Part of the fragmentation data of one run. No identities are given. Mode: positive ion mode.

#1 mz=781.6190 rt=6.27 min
small peaks (<15%): 146.982 760.577
mid-size peaks (15-50%): 576.503 597.483 721.475 758.566 759.567
big peaks (>50%): 184.073 598.488 722.478

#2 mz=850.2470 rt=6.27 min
small peaks (<15%): 297.082 503.106
mid-size peaks (15-50%): 281.051 341.018 429.088 445.119 815.211
big peaks (>50%): 355.070 371.101 850.245

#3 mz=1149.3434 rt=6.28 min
small peaks (<15%): 184.073 760.573 781.551 783.568 1149.339
mid-size peaks (15-50%): 759.569 780.546 782.564
big peaks (>50%): 758.566

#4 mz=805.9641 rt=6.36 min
small peaks (<15%): 185.076 786.586
mid-size peaks (15-50%): 184.074 747.568
big peaks (>50%): 784.581 785.584

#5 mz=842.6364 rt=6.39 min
small peaks (<15%): 184.074
mid-size peaks (15-50%): 842.633
big peaks (>50%): 784.581

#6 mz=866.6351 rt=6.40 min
small peaks (<15%): 184.073
mid-size peaks (15-50%): 866.631
big peaks (>50%): 808.581

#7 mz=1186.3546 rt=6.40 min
small peaks (<15%): 184.073 758.565 780.561 786.590 796.581
mid-size peaks (15-50%): 746.569 785.589 806.565 808.576
big peaks (>50%): 784.583

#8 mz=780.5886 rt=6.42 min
small peaks (<15%): 146.981 185.076 597.482 597.509 625.507 772.574
mid-size peaks (15-50%): 721.477
big peaks (>50%): 184.074 758.567 759.572

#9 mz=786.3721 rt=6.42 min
small peaks (<15%): 86.098 125.001 186.078 784.063
mid-size peaks (15-50%): 185.077
big peaks (>50%): 184.074

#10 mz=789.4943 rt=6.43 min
small peaks (<15%): 730.476 784.554 785.595 786.586
mid-size peaks (15-50%): 185.076 187.081 772.587 784.584
big peaks (>50%): 184.074 186.080

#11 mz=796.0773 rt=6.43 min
small peaks (<15%): 601.519 623.501 624.503 748.493 786.592 787.585
mid-size peaks (15-50%): 184.073 747.490
big peaks (>50%): 784.579 785.585

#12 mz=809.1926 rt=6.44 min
small peaks (<15%): 86.098 125.000 185.077
big peaks (>50%): 184.074

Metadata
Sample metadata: method: positive ion mode; run type: pooled QC
Project: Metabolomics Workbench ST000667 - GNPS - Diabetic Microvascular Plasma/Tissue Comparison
